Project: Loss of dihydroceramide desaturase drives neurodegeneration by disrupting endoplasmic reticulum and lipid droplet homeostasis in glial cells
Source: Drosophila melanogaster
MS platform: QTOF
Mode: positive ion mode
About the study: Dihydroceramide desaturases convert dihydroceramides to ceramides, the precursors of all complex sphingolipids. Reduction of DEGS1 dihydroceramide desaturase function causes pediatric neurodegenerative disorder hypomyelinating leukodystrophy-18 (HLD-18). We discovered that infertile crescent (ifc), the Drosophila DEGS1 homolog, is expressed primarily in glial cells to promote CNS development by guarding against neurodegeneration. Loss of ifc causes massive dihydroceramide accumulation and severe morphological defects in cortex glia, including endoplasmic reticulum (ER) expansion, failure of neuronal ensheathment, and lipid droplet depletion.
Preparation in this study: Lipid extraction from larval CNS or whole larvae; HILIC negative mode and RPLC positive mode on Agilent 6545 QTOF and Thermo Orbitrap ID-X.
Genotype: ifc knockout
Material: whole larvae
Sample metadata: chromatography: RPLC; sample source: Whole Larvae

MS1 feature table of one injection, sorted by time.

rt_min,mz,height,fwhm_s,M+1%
4.81,494.297,7.5e3,6,30
4.81,394.257,2.2e3,7,-
4.83,551.396,2.1e3,5,76
4.84,439.365,1.9e3,5,30
4.86,490.338,1.6e3,15,-
4.88,448.246,1.7e3,6,-
4.89,504.352,2.6e3,13,-
4.89,461.304,1.9e3,6,48
4.89,410.290,4.5e3,6,31
4.89,432.273,4.2e3,5,31
4.89,483.286,1.8e3,6,36
4.89,529.885,1.7e3,5,51
4.92,529.383,2.3e3,7,-
4.92,142.118,2.1e3,53,-
4.95,420.323,4.0e3,6,28
4.97,296.295,3.7e3,6,27
4.97,507.370,2.9e3,6,67
4.99,332.964,1.9e3,5,-
4.99,372.347,3.5e3,6,-
5.02,313.274,1.9e3,6,-
5.03,272.259,2.1e3,6,-
5.04,952.677,1.7e3,5,58
5.04,454.293,9.0e3,7,30
5.05,485.357,3.6e3,6,61
5.05,342.336,1.5e3,7,-
5.09,444.369,7.1e3,6,29
5.11,463.344,3.4e3,7,-
5.12,155.129,4.0e3,328,-
5.12,908.650,2.5e3,6,57
5.14,463.845,2.0e3,6,48
5.14,408.322,3.7e3,6,36
5.15,518.322,3.7e3,7,38
5.18,123.091,1.9e3,63,-
5.19,328.321,6.2e3,7,25
5.19,184.073,2.2e3,9,-
5.20,864.625,3.8e3,6,54
5.20,441.330,3.1e3,5,49
5.22,367.284,2.3e3,6,35
5.23,483.415,1.9e3,6,42
5.23,520.314,4.4e3,7,-
